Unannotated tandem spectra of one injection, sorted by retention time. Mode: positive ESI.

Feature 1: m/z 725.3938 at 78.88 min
peak_mz = np.array([277.901, 333.379, 340.000, 350.226, 351.339, 361.356, 362.317, 364.349, 365.290, 445.349, 550.622, 590.695, 594.638, 608.777, 627.661, 666.669, 669.638, 682.553, 690.525, 695.477, 706.971, 707.676, 708.549, 717.248])
y = np.array([351, 1687, 2378, 316, 10000, 961, 1161, 2588, 2725, 356, 307, 334, 339, 5308, 1188, 1290, 352, 306, 374, 308, 1356, 2722, 5918, 822])

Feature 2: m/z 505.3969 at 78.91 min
peak_mz = np.array([165.170, 167.149, 175.057, 195.195, 203.184, 235.253, 249.272, 254.287, 265.163, 309.177, 319.321, 322.268, 341.085, 342.152, 374.201, 375.332, 393.462, 417.513, 420.421, 447.424, 451.496, 468.987, 472.336, 482.232, 487.409, 488.299, 489.303, 503.525])
y = np.array([926, 733, 786, 795, 777, 848, 1422, 654, 937, 915, 788, 1061, 974, 1118, 1512, 1158, 1949, 839, 854, 2756, 674, 1072, 695, 1655, 10000, 2793, 1521, 723])

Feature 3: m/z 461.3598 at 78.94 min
peak_mz = np.array([85.106, 99.100, 141.079, 149.095, 155.164, 289.150, 303.135, 307.259, 321.215, 403.318, 443.409])
y = np.array([4075, 4368, 8989, 827, 5674, 10000, 7930, 4070, 2861, 337, 509])

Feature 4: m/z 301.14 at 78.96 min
peak_mz = np.array([240.232, 241.001, 245.077, 282.314, 301.140])
y = np.array([180, 58, 76, 145, 10000])

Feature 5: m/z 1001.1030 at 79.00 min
peak_mz = np.array([372.151, 524.508, 574.920, 676.832, 702.748, 703.830, 712.507, 749.602, 889.926, 915.166, 927.009, 941.636, 943.715, 957.198, 959.351, 971.509, 983.195, 984.315, 985.317, 992.568])
y = np.array([370, 324, 400, 391, 733, 307, 376, 329, 455, 340, 461, 479, 456, 349, 465, 328, 4827, 10000, 522, 347])

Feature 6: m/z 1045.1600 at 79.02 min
peak_mz = np.array([283.235, 343.255, 452.671, 515.586, 551.741, 627.533, 649.608, 655.441, 669.474, 683.516, 691.351, 733.500, 807.342, 856.773, 876.627, 891.227, 893.932, 899.136, 925.277, 976.274, 982.058, 984.913, 1000.039, 1002.276, 1007.128, 1013.210, 1027.205, 1028.143])
y = np.array([429, 594, 432, 662, 661, 603, 639, 459, 428, 414, 577, 382, 416, 631, 859, 473, 428, 579, 412, 470, 1193, 1671, 482, 906, 559, 474, 1609, 10000])

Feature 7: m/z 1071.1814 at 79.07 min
peak_mz = np.array([267.313, 281.334, 379.184, 1051.629, 1052.532, 1053.463, 1054.329])
y = np.array([497, 439, 307, 543, 1061, 5850, 10000])

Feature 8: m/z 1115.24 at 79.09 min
peak_mz = np.array([338.258, 356.433, 509.549, 606.848, 617.526, 701.726, 714.620, 716.723, 804.246, 863.365, 953.666, 1034.168, 1069.494, 1096.624, 1097.675, 1098.359])
y = np.array([354, 917, 453, 363, 495, 345, 670, 470, 427, 1193, 470, 576, 430, 1810, 5732, 10000])

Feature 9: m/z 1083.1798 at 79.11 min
peak_mz = np.array([589.424, 698.912, 715.759, 788.052, 798.914, 814.120, 866.248, 984.234, 985.229, 1023.194, 1027.346, 1033.376, 1037.984, 1047.353, 1048.211, 1049.206, 1053.586, 1065.283, 1066.324, 1074.478])
y = np.array([442, 348, 485, 321, 465, 382, 380, 367, 606, 439, 616, 479, 323, 722, 2525, 448, 501, 4529, 10000, 603])

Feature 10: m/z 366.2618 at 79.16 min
peak_mz = np.array([212.030, 223.281, 281.205, 309.041, 320.340, 321.397, 322.361, 324.388, 338.386, 340.155])
y = np.array([342, 356, 682, 10000, 495, 980, 1362, 356, 600, 3342])

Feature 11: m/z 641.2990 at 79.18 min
peak_mz = np.array([267.248, 340.085, 524.765, 583.265, 622.810, 624.253])
y = np.array([4470, 1809, 366, 358, 1108, 10000])

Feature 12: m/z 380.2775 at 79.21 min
peak_mz = np.array([123.032, 151.159, 164.112, 212.148, 225.224, 251.144, 263.177, 265.278, 268.180, 281.192, 288.194, 291.116, 293.261, 303.307, 306.334, 309.289, 320.267, 321.715, 324.229, 324.942, 334.852, 336.280, 345.198, 350.043, 362.218, 363.336])
y = np.array([1315, 505, 1041, 646, 480, 2103, 1138, 745, 2610, 987, 619, 1686, 1041, 320, 2202, 747, 4231, 4570, 1082, 1726, 1119, 1680, 2118, 1177, 10000, 7578])

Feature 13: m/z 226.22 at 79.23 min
peak_mz = np.array([57.979, 98.039, 111.143, 137.038, 141.159, 150.186, 151.189, 155.052, 164.190, 166.166, 167.203, 168.159, 170.165, 178.200, 180.178, 185.124, 186.011, 190.102, 208.206, 209.189, 210.193])
y = np.array([441, 332, 333, 426, 1002, 345, 542, 804, 2413, 5493, 1302, 1561, 415, 303, 8213, 3262, 637, 408, 10000, 4954, 440])

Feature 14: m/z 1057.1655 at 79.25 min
peak_mz = np.array([384.695, 430.170, 553.106, 579.107, 608.842, 662.712, 704.030, 738.717, 745.943, 758.958, 775.268, 785.863, 789.617, 868.789, 886.991, 903.217, 915.694, 957.143, 969.052, 999.079, 1008.273, 1011.235, 1013.457, 1020.574, 1022.047, 1023.355, 1039.679, 1040.343])
y = np.array([1207, 1272, 893, 1395, 1577, 944, 1668, 1902, 863, 1114, 1300, 1615, 916, 1217, 981, 923, 1108, 1603, 984, 4375, 881, 1066, 1189, 2614, 1201, 1361, 3801, 10000])

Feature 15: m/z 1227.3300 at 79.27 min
peak_mz = np.array([417.513, 593.901, 846.144, 856.214, 874.204, 891.985, 901.923, 932.900, 974.310, 976.114, 1025.318, 1046.066, 1060.010, 1088.224, 1128.062, 1140.299, 1142.798, 1153.284, 1158.489, 1168.228, 1174.372, 1178.385, 1180.007, 1209.358, 1210.474, 1212.278])
y = np.array([662, 609, 459, 309, 358, 431, 336, 625, 329, 359, 323, 634, 529, 322, 1054, 345, 1020, 472, 461, 1343, 928, 390, 355, 4668, 10000, 432])

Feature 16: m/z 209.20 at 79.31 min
peak_mz = np.array([139.165, 149.023, 166.151, 167.095, 191.001])
y = np.array([779, 10000, 447, 5215, 6597])

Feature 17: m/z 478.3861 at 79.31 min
peak_mz = np.array([102.127, 167.993, 209.065, 263.898, 267.265, 304.903, 318.325, 322.914, 360.838, 418.339, 419.851])
y = np.array([2891, 4106, 397, 810, 445, 2676, 506, 2112, 3354, 482, 10000])

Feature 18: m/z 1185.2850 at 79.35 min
peak_mz = np.array([1132.554, 1168.338])
y = np.array([364, 10000])

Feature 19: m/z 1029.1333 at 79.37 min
peak_mz = np.array([1011.349, 1012.233])
y = np.array([1494, 10000])

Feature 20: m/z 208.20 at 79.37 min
peak_mz = np.array([100.112, 108.037, 139.123, 182.189])
y = np.array([10000, 1822, 3603, 5529])

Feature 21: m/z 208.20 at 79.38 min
peak_mz = np.array([139.170, 149.053, 151.182, 153.174, 164.014, 166.059, 179.983, 191.153])
y = np.array([4182, 10000, 1270, 1804, 4248, 494, 9067, 6680])

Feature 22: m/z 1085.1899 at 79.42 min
peak_mz = np.array([239.171, 795.462, 819.242, 831.533, 833.742, 872.050, 978.264, 1025.304, 1028.227, 1050.320, 1056.307, 1067.242, 1068.209, 1078.556, 1085.178])
y = np.array([552, 490, 319, 465, 569, 471, 876, 529, 377, 823, 318, 4253, 10000, 938, 5195])

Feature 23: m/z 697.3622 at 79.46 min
peak_mz = np.array([181.218, 195.178, 305.331, 323.321, 324.122, 339.947, 580.734, 610.421, 631.742, 655.978, 673.063, 678.452, 679.614, 680.379])
y = np.array([328, 314, 3289, 10000, 316, 4238, 1418, 335, 321, 314, 331, 851, 3887, 9404])

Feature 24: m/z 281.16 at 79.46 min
peak_mz = np.array([100.969, 122.891, 149.023, 149.066, 150.026, 151.028, 162.955, 163.957, 254.066])
y = np.array([974, 1288, 5728, 1110, 10000, 6611, 1016, 966, 1200])

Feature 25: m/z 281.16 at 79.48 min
peak_mz = np.array([149.054, 150.041, 151.069, 205.123, 206.132, 207.087, 263.282, 264.296])
y = np.array([1039, 1395, 1153, 2111, 4346, 10000, 1764, 912])

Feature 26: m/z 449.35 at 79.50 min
peak_mz = np.array([99.136, 141.022, 142.121, 148.990, 150.118, 151.130, 287.257, 289.301, 290.139, 291.229, 307.247, 308.294, 309.284, 376.275, 389.224, 393.256, 405.269, 431.353, 432.272, 449.351])
y = np.array([2432, 10000, 5005, 729, 493, 667, 407, 2688, 8765, 7910, 828, 2371, 3713, 450, 450, 466, 301, 1876, 1023, 1636])

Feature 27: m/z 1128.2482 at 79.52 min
peak_mz = np.array([352.381, 355.239, 369.355, 519.583, 596.742, 676.989, 680.820, 709.349, 773.291, 823.006, 827.864, 844.581, 847.178, 885.481, 925.263, 975.688, 983.507, 996.167, 1047.440, 1069.537, 1076.163, 1085.559, 1089.544, 1094.466, 1110.500, 1111.540, 1112.424, 1120.464])
y = np.array([620, 734, 797, 635, 683, 1229, 1218, 832, 804, 605, 616, 881, 656, 1277, 581, 880, 925, 548, 632, 846, 760, 585, 1583, 1130, 2524, 8838, 10000, 1561])

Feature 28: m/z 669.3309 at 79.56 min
peak_mz = np.array([277.188, 295.265, 339.994, 550.945, 552.743, 611.569, 650.837, 652.267])
y = np.array([1057, 6807, 1631, 415, 799, 341, 557, 10000])

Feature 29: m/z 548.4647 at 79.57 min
peak_mz = np.array([145.906, 249.746, 282.885, 365.114, 490.334, 505.882, 530.537])
y = np.array([2477, 2687, 2678, 2128, 10000, 2855, 2387])

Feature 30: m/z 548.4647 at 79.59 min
peak_mz = np.array([133.146, 169.171, 179.160, 179.997, 216.998, 227.181, 307.170, 311.362, 313.309, 329.243, 341.352, 371.351, 380.305, 453.445, 461.246, 463.363, 473.402, 474.344, 488.548, 490.501, 491.460, 492.555, 502.301, 513.344, 514.522, 521.636, 530.647, 531.513])
y = np.array([699, 626, 939, 1201, 689, 1011, 1075, 1096, 838, 661, 729, 765, 632, 632, 636, 1409, 1546, 1038, 1460, 7886, 1141, 1034, 1195, 1674, 705, 1146, 10000, 3133])

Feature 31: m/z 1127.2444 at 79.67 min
peak_mz = np.array([356.360, 421.443, 509.442, 529.268, 575.623, 589.698, 611.671, 632.783, 774.049, 802.556, 817.969, 848.302, 858.727, 978.226, 1006.379, 1036.013, 1053.236, 1066.963, 1070.146, 1071.661, 1073.291, 1074.455, 1091.539, 1092.465, 1093.470, 1108.874, 1109.860, 1110.498])
y = np.array([1042, 754, 668, 652, 1237, 562, 566, 670, 592, 570, 488, 1158, 709, 653, 745, 698, 676, 836, 480, 616, 952, 549, 784, 3438, 1378, 4143, 10000, 9883])

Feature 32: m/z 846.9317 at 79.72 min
peak_mz = np.array([184.073, 338.377, 356.387, 846.933])
y = np.array([1447, 586, 10000, 3215])

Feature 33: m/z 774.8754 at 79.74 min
peak_mz = np.array([774.382, 774.447, 774.508, 774.576, 774.636, 774.875, 775.095, 775.161, 775.228, 775.293, 775.359])
y = np.array([51, 55, 56, 67, 59, 10000, 61, 66, 68, 56, 52])

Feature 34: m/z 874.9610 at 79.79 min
peak_mz = np.array([184.073, 268.299, 300.325, 324.362, 338.377, 874.963])
y = np.array([3020, 1276, 10000, 661, 1791, 2988])

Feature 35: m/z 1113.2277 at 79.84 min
peak_mz = np.array([253.298, 392.992, 992.321, 1093.665, 1094.800, 1095.698, 1096.364])
y = np.array([995, 323, 498, 475, 2754, 2817, 10000])

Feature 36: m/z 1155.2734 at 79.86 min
peak_mz = np.array([225.166, 288.951, 314.246, 407.383, 563.823, 577.402, 579.351, 584.747, 663.219, 776.281, 789.473, 872.060, 927.977, 964.111, 981.086, 985.635, 1037.297, 1095.325, 1099.364, 1102.445, 1107.358, 1111.688, 1112.292, 1119.417, 1120.313, 1137.377, 1138.365, 1144.103])
y = np.array([756, 674, 435, 982, 964, 848, 2442, 444, 718, 771, 1026, 1319, 889, 443, 1411, 706, 1057, 1447, 982, 1505, 426, 1010, 1596, 453, 1352, 9088, 10000, 2469])

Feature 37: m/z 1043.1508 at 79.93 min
peak_mz = np.array([248.233, 291.191, 343.007, 371.348, 410.693, 412.366, 561.364, 600.463, 601.471, 671.797, 715.742, 751.794, 791.709, 792.641, 811.921, 842.640, 847.742, 855.979, 908.629, 941.862, 960.211, 969.117, 984.848, 1005.724, 1008.073, 1026.307, 1027.266, 1030.002])
y = np.array([655, 346, 589, 643, 603, 312, 331, 440, 315, 361, 302, 570, 444, 844, 991, 605, 463, 324, 336, 610, 394, 596, 312, 356, 486, 1946, 10000, 486])

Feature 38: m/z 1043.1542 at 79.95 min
peak_mz = np.array([379.436, 522.023, 545.447, 563.770, 619.114, 659.868, 675.709, 692.950, 716.018, 741.766, 869.604, 926.120, 983.134, 987.213, 1006.034, 1011.455, 1025.323, 1026.374])
y = np.array([348, 364, 457, 469, 444, 310, 340, 403, 346, 548, 412, 459, 667, 354, 302, 450, 4619, 10000])

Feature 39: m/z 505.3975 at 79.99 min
peak_mz = np.array([121.156, 137.167, 197.235, 258.134, 260.194, 280.987, 283.070, 296.358, 349.433, 364.753, 370.309, 376.422, 377.309, 389.458, 393.172, 407.274, 408.465, 431.395, 439.353, 446.267, 447.339, 457.161, 478.444, 487.549, 488.508, 489.167, 493.223, 497.075])
y = np.array([2639, 1806, 2123, 1456, 3427, 1354, 3683, 2413, 1119, 1150, 1594, 3049, 1145, 2760, 3835, 3253, 2509, 1645, 1570, 2084, 4718, 2361, 1196, 10000, 7312, 3432, 1831, 9839])

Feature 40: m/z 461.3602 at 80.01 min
peak_mz = np.array([99.128, 113.134, 141.108, 149.070, 155.120, 289.149, 303.132, 307.269, 321.288, 403.340])
y = np.array([4021, 632, 7847, 1017, 6284, 10000, 7485, 4099, 3472, 375])

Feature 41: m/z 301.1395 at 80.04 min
peak_mz = np.array([240.231, 245.077, 263.852, 282.315, 301.139])
y = np.array([273, 124, 55, 131, 10000])

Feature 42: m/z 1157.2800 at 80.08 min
peak_mz = np.array([321.104, 373.192, 430.247, 532.786, 538.814, 567.337, 604.960, 616.884, 799.831, 823.218, 897.281, 905.010, 915.056, 944.674, 951.682, 1015.350, 1059.278, 1082.683, 1095.232, 1122.403, 1138.982, 1140.311, 1149.033])
y = np.array([721, 320, 877, 305, 312, 530, 804, 328, 386, 453, 650, 650, 324, 313, 400, 555, 614, 393, 675, 776, 2736, 10000, 1081])

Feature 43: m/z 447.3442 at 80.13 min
peak_mz = np.array([85.094, 99.087, 141.122, 149.000, 289.091, 307.203])
y = np.array([2520, 1931, 8408, 559, 10000, 2869])

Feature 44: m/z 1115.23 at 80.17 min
peak_mz = np.array([307.043, 339.387, 606.696, 620.616, 658.834, 727.794, 746.587, 751.753, 757.898, 804.700, 833.672, 841.954, 863.618, 917.598, 962.017, 986.954, 1018.349, 1025.434, 1028.112, 1030.854, 1075.411, 1087.523, 1097.642, 1098.325, 1100.730, 1107.118, 1107.800, 1115.235])
y = np.array([604, 652, 558, 767, 1183, 738, 1643, 845, 587, 953, 632, 955, 2104, 815, 757, 775, 1814, 657, 693, 751, 836, 607, 7627, 10000, 641, 1313, 837, 8643])

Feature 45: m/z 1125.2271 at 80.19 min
peak_mz = np.array([307.325, 459.434, 688.021, 765.758, 772.682, 786.081, 857.005, 957.253, 964.121, 978.937, 992.216, 1065.413, 1066.930, 1068.369, 1069.375, 1079.336, 1090.247, 1107.292, 1108.286])
y = np.array([343, 334, 604, 469, 496, 396, 542, 476, 350, 590, 566, 596, 517, 318, 316, 516, 3689, 4454, 10000])

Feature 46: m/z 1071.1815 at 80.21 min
peak_mz = np.array([1053.234, 1054.175])
y = np.array([2423, 10000])

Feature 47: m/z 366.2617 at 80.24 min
peak_mz = np.array([80.995, 95.099, 110.039, 137.137, 154.064, 212.119, 255.277, 264.025, 279.302, 283.354, 292.708, 293.365, 303.344, 306.262, 308.141, 309.126, 310.106, 312.354, 320.364, 324.134, 325.058, 330.384, 331.343, 334.265, 339.221, 340.100, 348.380, 349.360])
y = np.array([555, 648, 510, 746, 564, 418, 1213, 429, 533, 538, 576, 421, 795, 3535, 1007, 10000, 685, 421, 505, 529, 849, 698, 704, 540, 434, 4265, 1821, 4846])

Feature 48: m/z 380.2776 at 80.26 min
peak_mz = np.array([120.930, 155.959, 223.080, 239.126, 247.065, 256.096, 265.181, 278.255, 281.889, 293.137, 316.193, 319.318, 322.248, 337.078, 339.315, 344.206, 345.273, 351.208, 362.294, 363.248])
y = np.array([305, 720, 432, 316, 783, 617, 1191, 709, 327, 573, 1531, 579, 3086, 838, 621, 371, 879, 312, 10000, 6021])

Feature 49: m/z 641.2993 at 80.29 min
peak_mz = np.array([267.298, 340.066, 524.742, 622.747, 624.179])
y = np.array([3909, 1831, 433, 833, 10000])

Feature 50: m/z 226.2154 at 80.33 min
peak_mz = np.array([69.003, 123.152, 127.163, 139.145, 150.048, 155.070, 164.202, 166.161, 170.186, 180.152, 184.123, 185.111, 186.089, 192.225, 193.202, 194.188, 208.211, 209.158])
y = np.array([308, 689, 450, 312, 605, 1888, 2817, 3967, 312, 10000, 752, 1970, 551, 549, 2029, 434, 8569, 4348])

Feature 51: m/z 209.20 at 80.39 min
peak_mz = np.array([139.161, 149.002, 167.009, 191.036])
y = np.array([801, 10000, 5596, 9272])

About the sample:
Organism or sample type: Homo sapiens
Acquired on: LTQ Orbitrap Velos
Study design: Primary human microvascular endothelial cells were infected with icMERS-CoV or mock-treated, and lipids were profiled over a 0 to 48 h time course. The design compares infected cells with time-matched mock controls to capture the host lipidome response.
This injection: method: lipidomics, positive mode, HSS T3 column, LTQ Orbitrap Velos; treatment: icMERS-CoV infection; extract: MPLEx chloroform phase (lipids); material: primary human microvascular endothelial cells; time: 0 h
Project: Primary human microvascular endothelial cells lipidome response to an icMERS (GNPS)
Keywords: omics, lipidomics, MERS-CoV
Repository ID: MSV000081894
